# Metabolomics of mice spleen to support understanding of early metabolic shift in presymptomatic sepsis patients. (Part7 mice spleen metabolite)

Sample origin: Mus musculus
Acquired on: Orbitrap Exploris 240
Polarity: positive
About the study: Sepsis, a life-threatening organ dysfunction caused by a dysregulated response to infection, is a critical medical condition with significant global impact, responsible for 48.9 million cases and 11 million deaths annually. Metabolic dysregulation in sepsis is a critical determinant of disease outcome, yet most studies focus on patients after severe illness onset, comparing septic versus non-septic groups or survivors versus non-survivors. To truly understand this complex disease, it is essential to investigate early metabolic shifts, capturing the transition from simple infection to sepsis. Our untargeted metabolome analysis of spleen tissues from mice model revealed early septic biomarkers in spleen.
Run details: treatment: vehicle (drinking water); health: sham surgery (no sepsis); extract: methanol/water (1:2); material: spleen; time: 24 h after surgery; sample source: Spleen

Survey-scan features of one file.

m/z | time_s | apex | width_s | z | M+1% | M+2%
203.053 | 77 | 7.4e5 | 5 | - | - | -
89.964 | 77 | 5.1e5 | 18 | - | - | -
219.027 | 77 | 4.9e5 | 4 | - | - | -
244.093 | 77 | 3.7e5 | 3 | - | - | -
85.028 | 77 | 3.2e5 | 5 | - | - | -
310.113 | 77 | 2.8e5 | 3 | - | - | -
217.082 | 78 | 5.9e5 | 3 | - | - | -
176.103 | 78 | 4.5e5 | 3 | - | - | -
166.053 | 78 | 4.1e5 | 3 | - | - | -
244.166 | 78 | 3.6e5 | 3 | - | - | -
363.235 | 79 | 8.7e5 | 3 | - | - | -
173.042 | 79 | 8.0e5 | 3 | - | - | -
105.110 | 80 | 1.7e6 | 3 | - | - | -
204.098 | 80 | 8.8e5 | 3 | - | - | -
262.103 | 80 | 7.1e5 | 5 | 1 | 9 | -
186.087 | 80 | 7.1e5 | 3 | - | - | -
187.071 | 80 | 6.1e5 | 3 | - | - | -
168.087 | 80 | 3.6e5 | 3 | - | - | -
147.076 | 80 | 3.0e6 | 3 | - | - | -
204.087 | 80 | 2.3e6 | 3 | 1 | 7 | -
184.073 | 80 | 2.2e6 | 5 | 1 | 5 | -
201.087 | 80 | 1.3e6 | 3 | - | - | -
198.089 | 80 | 1.3e6 | 3 | - | - | -
244.079 | 80 | 1.1e6 | 3 | - | - | -
235.092 | 80 | 1.0e6 | 3 | 1 | 9 | -
260.053 | 80 | 9.7e5 | 3 | - | - | -
186.076 | 80 | 9.7e5 | 3 | 1 | 10 | -
222.097 | 80 | 9.5e5 | 3 | - | - | -
159.076 | 80 | 8.4e5 | 5 | 1 | 7 | -
240.096 | 80 | 6.5e5 | 3 | - | - | -
256.069 | 80 | 4.8e5 | 2 | - | - | -
126.055 | 80 | 3.7e5 | 3 | - | - | -
138.055 | 80 | 3.6e5 | 3 | - | - | -
168.066 | 80 | 3.0e5 | 3 | - | - | -
220.082 | 81 | 2.9e5 | 5 | - | - | -
90.055 | 82 | 2.5e6 | 3 | - | - | -
276.167 | 82 | 2.3e6 | 3 | 1 | 11 | -
87.044 | 82 | 2.2e6 | 2 | - | - | -
86.060 | 82 | 1.2e6 | 3 | - | - | -
110.071 | 82 | 9.0e5 | 3 | - | - | -
370.074 | 82 | 5.7e5 | 3 | - | - | -
130.086 | 82 | 3.2e5 | 3 | - | - | -
264.119 | 82 | 2.8e5 | 3 | - | - | -
290.146 | 82 | 1.0e6 | 3 | - | - | -
192.980 | 82 | 3.0e5 | 3 | - | - | -
275.135 | 84 | 2.1e6 | 3 | 1 | 11 | -
332.274 | 84 | 1.6e6 | 3 | - | - | -
323.218 | 84 | 1.3e6 | 2 | - | - | -
191.102 | 84 | 1.2e6 | 3 | - | - | -
85.028 | 84 | 1.1e6 | 3 | - | - | -
69.137 | 84 | 1.1e6 | 3 | - | - | -
163.110 | 84 | 9.1e5 | 3 | - | - | -
172.166 | 84 | 9.0e5 | 3 | - | - | -
203.086 | 84 | 5.9e5 | 4 | - | - | -
73.969 | 84 | 4.8e5 | 21 | - | - | -
173.092 | 84 | 4.1e5 | 3 | - | - | -
111.148 | 84 | 4.0e5 | 3 | - | - | -
257.124 | 84 | 3.6e5 | 3 | - | - | -
279.191 | 84 | 2.9e5 | 2 | - | - | -
248.124 | 84 | 3.0e6 | 3 | 1 | 9 | -
102.091 | 84 | 1.7e6 | 3 | - | - | -
69.045 | 84 | 7.4e5 | 3 | - | - | -
88.076 | 84 | 3.1e5 | 9 | - | - | -
188.176 | 85 | 1.8e6 | 3 | - | - | -
117.959 | 85 | 1.4e6 | 12 | - | - | -
263.087 | 85 | 9.6e5 | 3 | - | - | -
245.077 | 85 | 8.2e5 | 3 | - | - | -
114.091 | 85 | 3.6e5 | 42 | - | - | -
280.096 | 85 | 3.3e5 | 2 | - | - | -
289.187 | 86 | 2.1e6 | 3 | - | - | -
177.087 | 86 | 9.8e5 | 3 | - | - | -
247.042 | 86 | 5.9e5 | 3 | - | - | -
237.054 | 86 | 4.6e5 | 3 | - | - | -
224.076 | 86 | 3.0e5 | 2 | - | - | -
235.092 | 86 | 2.9e6 | 3 | 1 | 10 | -
76.076 | 86 | 1.5e6 | 3 | - | - | -
347.192 | 86 | 5.4e5 | 3 | - | - | -
278.128 | 87 | 1.5e6 | 3 | 1 | 8 | -
391.182 | 87 | 7.2e5 | 3 | - | - | -
382.182 | 87 | 6.6e5 | 3 | - | - | -
230.113 | 87 | 2.8e5 | 5 | - | - | -
205.082 | 88 | 1.6e6 | 3 | 1 | 8 | -
221.113 | 88 | 9.7e5 | 3 | - | - | -
222.097 | 88 | 8.1e5 | 4 | - | - | -
183.074 | 88 | 3.9e5 | 3 | - | - | -
276.155 | 88 | 3.5e5 | 3 | - | - | -
337.161 | 88 | 1.2e6 | 3 | 1 | 16 | -
215.995 | 88 | 7.4e5 | 3 | - | - | -
71.069 | 88 | 6.5e5 | 3 | - | - | -
445.138 | 88 | 6.2e5 | 3 | - | - | -
276.119 | 88 | 4.2e5 | 3 | - | - | -
262.103 | 88 | 3.0e5 | 3 | - | - | -
137.071 | 89 | 1.5e6 | 3 | 1 | 9 | -
120.066 | 90 | 2.1e6 | 3 | 1 | 5 | -
204.087 | 90 | 1.1e6 | 6 | 1 | 7 | -
102.055 | 90 | 5.2e5 | 3 | - | - | -
244.079 | 90 | 4.7e5 | 6 | 1 | 9 | -
69.045 | 90 | 4.3e5 | 4 | - | - | -
187.071 | 90 | 3.7e5 | 5 | - | - | -
118.086 | 90 | 1.6e6 | 16 | - | - | -
